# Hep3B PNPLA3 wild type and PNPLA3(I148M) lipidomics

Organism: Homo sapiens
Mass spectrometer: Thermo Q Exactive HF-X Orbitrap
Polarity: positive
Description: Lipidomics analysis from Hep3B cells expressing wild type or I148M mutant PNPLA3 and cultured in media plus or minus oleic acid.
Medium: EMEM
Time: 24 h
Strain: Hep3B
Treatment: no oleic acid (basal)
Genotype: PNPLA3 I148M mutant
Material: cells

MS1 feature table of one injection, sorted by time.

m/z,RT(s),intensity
1038.9407,1342,8.0e6
1040.9545,1342,5.5e6
214.3905,1342,1.3e6
1746.6071,1342,1.1e6
247.4780,1342,6.3e5
1933.8061,1342,2.5e6
1641.5432,1342,1.8e6
1719.5882,1342,6.9e5
876.8011,1343,6.5e6
902.8173,1343,5.5e6
850.7850,1343,3.1e6
551.5033,1343,2.9e6
1427.3298,1343,2.9e6
848.7705,1343,2.8e6
1363.2952,1343,1.7e6
661.6128,1343,1.2e6
512.4155,1343,1.1e6
713.6553,1343,1.1e6
880.8299,1343,9.0e5
403.2324,1343,7.5e5
745.6565,1344,7.3e6
689.6439,1344,6.5e6
383.3670,1344,2.5e6
1617.5346,1344,2.1e6
739.7035,1344,1.1e6
247.2417,1344,7.6e5
723.6014,1345,5.6e6
1306.2391,1345,5.2e6
800.7280,1345,5.1e6
1328.2180,1345,3.1e6
243.2107,1345,1.9e6
1980.8450,1345,1.7e6
257.2263,1345,1.6e6
215.1795,1345,1.3e6
259.2420,1345,1.3e6
287.2731,1345,1.2e6
723.5110,1345,1.2e6
256.2634,1345,9.8e5
229.1949,1345,9.5e5
681.4831,1345,9.3e5
1005.8583,1345,8.5e5
203.1793,1345,8.4e5
1021.9623,1345,8.1e5
219.6499,1345,7.5e5
217.1950,1345,7.3e5
219.2105,1345,7.3e5
727.6721,1345,6.7e5
219.7614,1345,6.2e5
603.5345,1346,1.5e6
504.0410,1346,8.7e5
285.2422,1346,7.7e5
1012.9262,1347,4.4e6
1615.5264,1347,2.9e6
1364.3023,1347,1.5e6
1621.4847,1347,1.1e6
691.6536,1347,1.1e6
352.2456,1348,1.1e6
702.5381,1348,8.9e5
240.9742,1348,6.1e5
577.5188,1349,6.0e6
1907.7891,1349,5.8e6
983.8350,1349,4.2e6
971.7022,1349,2.4e6
954.2371,1349,2.3e6
955.2273,1349,1.7e6
972.7212,1349,1.6e6
963.8231,1349,1.4e6
760.6738,1349,1.3e6
282.2791,1349,1.2e6
743.6772,1349,8.4e5
240.7231,1349,7.9e5
1914.7518,1349,6.8e5
240.7304,1349,6.5e5
704.6304,1349,1.9e6
234.0973,1349,1.4e6
1067.9779,1349,1.2e6
739.5737,1349,8.6e5
214.3940,1349,8.3e5
1006.9582,1349,8.3e5
672.5256,1349,7.1e5
1881.7723,1350,2.7e6
546.2852,1350,7.2e5
290.2689,1350,7.1e5
906.8860,1350,6.1e5
663.6282,1351,6.7e6
699.6038,1351,3.0e6
937.7880,1351,1.0e6
549.4872,1351,1.0e6
928.5663,1351,9.1e5
945.3370,1351,9.0e5
717.6730,1351,7.7e5
1629.5422,1351,6.9e5
1746.6107,1351,6.3e5
992.9207,1352,6.3e6
551.5032,1352,3.6e6
957.8247,1352,3.6e6
1855.7579,1352,2.1e6
938.0097,1352,1.2e6
438.3790,1352,1.1e6
717.6123,1352,1.1e6
400.3206,1352,6.2e5
826.7433,1353,4.2e6
1007.8983,1353,1.9e6
1172.9585,1354,7.3e5
1052.9615,1355,7.9e5
1283.0686,1356,1.5e6
998.8939,1358,1.5e6
1058.9678,1359,9.2e5
1023.8714,1359,6.2e5
703.6549,1359,1.2e6
1417.3420,1360,6.9e5
750.7123,1361,3.9e6
1483.3908,1361,2.0e6
946.9153,1361,6.3e5
981.8829,1362,4.2e6
1032.9523,1362,2.0e6
1263.1871,1362,1.6e6
1069.9884,1362,1.5e6
1047.9283,1362,1.4e6
997.8555,1362,1.3e6
577.5184,1362,9.8e5
677.6438,1362,7.3e5
947.9149,1362,7.2e5
1099.0003,1362,7.1e5
920.9005,1364,4.1e6
955.8665,1365,1.7e6
1092.9892,1365,1.5e6
647.6334,1365,9.5e5
1007.9430,1365,6.7e5
1212.9896,1366,2.6e6
1723.6219,1367,7.8e5
1066.9740,1368,3.1e6
1436.3105,1368,2.2e6
1076.0147,1368,8.7e5
780.7233,1368,7.4e5
1414.3345,1368,6.6e5
894.8846,1369,2.8e6
621.6189,1369,1.3e6
1697.6069,1369,9.7e5
750.7123,1369,2.2e6
776.7283,1369,2.0e6
1457.3753,1369,1.9e6
1483.3906,1369,1.0e6
689.6440,1369,7.8e5
1021.9134,1373,6.3e6
1072.9837,1373,3.0e6
1037.8878,1373,1.9e6
1040.9576,1373,1.4e6
802.7428,1373,1.3e6
1027.9118,1373,9.6e5
211.1329,1373,8.3e5
603.5347,1373,7.2e5
605.5501,1374,6.2e5
717.6743,1375,1.8e6
1056.9892,1375,1.6e6
708.6090,1375,6.7e5
829.7618,1375,6.7e5
1046.9684,1376,8.1e6
1011.8703,1376,5.2e6
577.5188,1376,2.5e6
1032.9845,1376,2.3e6
1963.8518,1376,2.2e6
760.5838,1376,1.3e6
1000.1276,1376,7.7e5
981.8831,1376,7.6e5
982.8712,1376,7.5e5
828.7573,1376,7.2e5
1671.5907,1378,8.0e5
1030.9740,1378,3.8e6
1379.3282,1378,2.7e6
1937.8351,1378,6.7e5
1028.9157,1378,6.6e5
370.3549,1379,3.0e6
691.6600,1379,2.5e6
663.6397,1379,9.3e5
579.5353,1379,7.1e5
1020.9523,1380,4.5e6
1646.5767,1380,1.2e6
1911.8204,1380,7.2e5
965.8134,1380,6.0e5
985.8609,1381,2.0e6
551.5035,1381,1.4e6
1007.9745,1381,7.9e5
956.2225,1381,6.1e5
1419.3579,1381,6.1e5
738.7128,1384,1.0e6
1459.3910,1384,8.4e5
1071.0052,1388,3.2e6
1009.9134,1390,7.5e5
1331.2507,1390,2.5e6
1241.0213,1392,7.6e5
760.6898,1392,7.7e5
778.7445,1393,1.9e6
948.9301,1393,6.7e5
1539.4547,1394,6.9e5
978.9430,1396,7.4e6
1044.9899,1399,7.9e6
922.9157,1399,7.9e5
338.3416,1401,1.6e6
725.6880,1402,1.8e6
808.7540,1402,1.5e6
273.1848,1402,9.1e5
760.6753,1402,7.8e5
215.1796,1402,6.4e5
1492.3710,1403,2.8e6
779.7410,1403,1.6e6
1104.0458,1403,1.4e6
1470.3964,1403,1.3e6
313.1433,1403,1.2e6
757.6843,1403,1.1e6
257.2265,1403,8.8e5
243.2110,1403,8.7e5
259.2419,1403,6.1e5
1281.0525,1404,4.7e6
1513.4375,1405,1.5e6
778.7440,1405,1.3e6
1023.9295,1407,1.5e6
1074.9990,1408,6.9e5
902.8173,1411,7.9e6
876.8015,1411,7.4e6
850.7852,1411,3.8e6
848.7703,1411,3.2e6
874.7860,1411,2.8e6
822.7545,1411,1.7e6
930.8486,1411,1.3e6
824.7689,1411,1.2e6
577.5182,1411,7.2e5
997.9138,1413,2.2e6
1048.9840,1413,1.1e6
1013.8858,1413,6.8e5
1099.0370,1417,9.6e5
383.3672,1417,8.5e5
1435.3914,1418,1.4e6
369.3517,1419,5.8e6
1475.4233,1420,9.2e5
760.6773,1420,6.1e5
1073.0214,1422,1.7e6
766.7439,1422,9.5e5
1032.9899,1423,8.7e5
1399.3133,1424,1.2e6
1006.9736,1431,1.0e6
1047.0053,1435,2.5e6
985.8809,1438,1.8e6
1503.4542,1440,7.3e5
780.7594,1443,6.8e6
1548.4350,1443,1.3e6
807.7706,1443,6.8e5
836.7857,1443,6.0e5
1020.9894,1451,2.5e6
1491.4538,1463,5.4e6
754.7437,1463,1.3e6
1496.4064,1463,8.9e5
1531.4849,1463,6.4e5
760.6758,1464,6.4e5
1101.0514,1467,7.2e5
1075.0365,1474,1.3e6
271.1516,1478,1.8e6
369.3516,1489,1.5e6
760.6896,1497,8.3e5
760.6764,1497,7.0e5
213.0871,1501,1.3e6
707.6057,1501,1.3e6
217.1047,1501,1.2e6
441.2978,1501,6.5e5
226.9516,1502,5.3e6
294.9391,1502,1.4e6
362.9264,1502,1.3e6
430.9140,1502,1.2e6
498.9014,1502,6.6e5
288.9222,1503,1.3e6
272.9445,1503,9.4e5
242.9256,1503,8.4e5
220.9348,1503,7.6e5
249.1548,1504,1.0e6
230.1239,1505,1.7e6
265.1324,1508,6.0e5
246.1014,1509,3.1e6
760.5852,1509,1.5e6
732.5538,1509,7.9e5
205.0749,1509,6.9e5
227.0703,1511,4.6e6
316.0017,1511,7.2e5
285.2172,1511,6.5e5
208.0394,1515,1.9e6
